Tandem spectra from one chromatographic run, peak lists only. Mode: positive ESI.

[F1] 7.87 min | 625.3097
269.016(100.00%);
463.220(69.92%);
625.307(12.71%);
463.160(4.44%);
124.938(4.06%);
347.171(3.85%);
464.224(3.78%);
257.890(2.99%);
410.379(2.58%);
160.877(2.44%)

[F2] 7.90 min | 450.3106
450.312(100.00%);
301.250(22.17%);
183.042(12.72%);
155.010(5.74%);
169.027(5.02%);
172.050(4.80%);
360.328(4.17%);
98.984(3.80%);
405.361(3.24%)

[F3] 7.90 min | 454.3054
454.306(100.00%);
319.261(15.62%);
158.034(12.60%);
421.210(5.91%);
62.982(4.90%);
156.964(4.66%);
124.937(3.32%);
165.092(1.40%);
423.222(1.20%);
313.271(0.97%)

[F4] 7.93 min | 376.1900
335.166(100.00%);
334.159(63.67%);
353.178(43.29%);
333.150(22.34%);
277.088(9.06%);
278.096(8.91%);
332.143(8.60%);
55.935(8.25%);
275.073(8.25%);
90.948(7.97%)

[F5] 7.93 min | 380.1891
339.163(100.00%);
191.002(76.32%);
205.017(35.16%);
176.986(32.57%);
337.146(31.30%);
338.171(29.03%);
187.006(28.42%);
231.033(27.78%);
172.991(19.74%);
227.038(16.66%)

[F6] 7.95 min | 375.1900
334.159(100.00%);
335.166(32.91%);
332.144(16.09%);
275.073(13.99%);
277.087(12.96%);
278.096(12.65%);
295.100(12.56%);
353.178(11.25%);
90.948(10.83%);
55.935(10.32%)

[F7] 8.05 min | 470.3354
188.071(100.00%);
470.336(54.93%);
159.092(41.33%);
321.277(34.06%);
205.098(25.37%);
155.010(14.71%);
146.060(10.25%);
189.074(9.70%);
446.138(7.24%);
118.861(6.40%)

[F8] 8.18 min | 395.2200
331.178(100.00%);
189.006(90.92%);
174.990(75.83%);
173.011(61.47%);
349.189(60.55%);
177.006(53.52%);
313.167(40.06%);
116.972(37.55%);
158.995(30.27%);
116.984(26.88%)

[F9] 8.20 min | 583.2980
269.016(100.00%);
421.210(42.70%);
583.300(12.25%);
124.938(6.10%);
295.991(3.16%);
59.050(2.83%);
72.091(2.45%);
62.918(2.24%)

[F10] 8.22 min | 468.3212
468.319(100.00%);
184.074(77.44%);
155.011(13.26%);
319.262(12.99%);
113.000(8.87%);
187.037(6.99%);
429.380(6.63%);
98.985(5.90%);
176.073(5.79%)

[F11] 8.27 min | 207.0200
115.964(100.00%);
133.975(40.82%);
184.002(10.96%);
165.991(6.67%);
116.972(6.11%);
156.991(5.86%);
138.980(1.54%);
84.946(1.47%);
113.964(1.23%);
142.975(1.17%)

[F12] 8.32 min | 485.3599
485.361(100.00%);
292.210(2.51%);
143.021(2.24%)

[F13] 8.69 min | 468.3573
468.358(100.00%);
184.074(13.70%);
186.065(12.28%);
305.282(11.89%);
86.097(1.67%);
222.107(1.43%);
113.001(1.38%);
189.048(1.18%);
65.057(1.01%)

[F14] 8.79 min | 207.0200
115.964(100.00%);
133.975(38.09%);
184.002(10.76%);
165.991(6.84%);
156.991(5.98%);
116.972(5.69%);
113.964(3.22%);
138.980(1.72%);
142.975(1.63%);
131.974(1.57%)

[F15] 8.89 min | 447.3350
184.074(100.00%);
187.036(19.42%);
86.097(10.91%);
165.091(5.98%);
104.107(3.27%);
125.000(2.66%);
183.042(2.57%);
185.076(2.13%);
57.070(1.83%);
69.070(1.81%)

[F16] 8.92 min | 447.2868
187.037(100.00%);
184.074(94.09%);
447.290(20.91%);
86.096(10.30%);
125.000(5.63%);
165.091(3.43%);
429.374(3.22%);
83.086(2.66%);
188.040(2.33%);
155.011(2.23%)

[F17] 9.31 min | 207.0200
115.964(100.00%);
133.975(38.01%);
184.002(10.64%);
156.991(6.37%);
165.991(5.97%);
116.972(5.93%);
113.964(4.76%);
131.974(2.63%);
165.114(2.06%);
114.967(1.69%)

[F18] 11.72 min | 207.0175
115.964(100.00%);
133.975(40.36%);
184.002(11.63%);
165.991(7.20%);
116.972(7.08%);
156.991(6.94%);
165.114(6.70%);
124.087(5.90%);
113.964(4.63%);
166.098(3.41%)

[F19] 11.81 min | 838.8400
226.952(100.00%);
158.964(39.04%);
90.977(34.59%);
362.928(18.09%);
430.913(13.60%);
294.939(5.58%);
836.970(2.78%);
406.432(2.65%);
309.230(2.62%);
214.907(2.53%)

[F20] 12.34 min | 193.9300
188.925(100.00%);
193.930(62.11%);
135.044(45.90%);
170.914(31.96%);
170.973(26.90%);
142.978(16.69%);
141.970(16.13%);
58.066(9.54%);
113.964(7.84%);
111.969(4.37%)

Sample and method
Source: Mus musculus
Instrument: Q Exactive
Method: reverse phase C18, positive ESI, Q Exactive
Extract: methanol-water (1:1)
Study: ABX 3D Mouse Plates 1-16
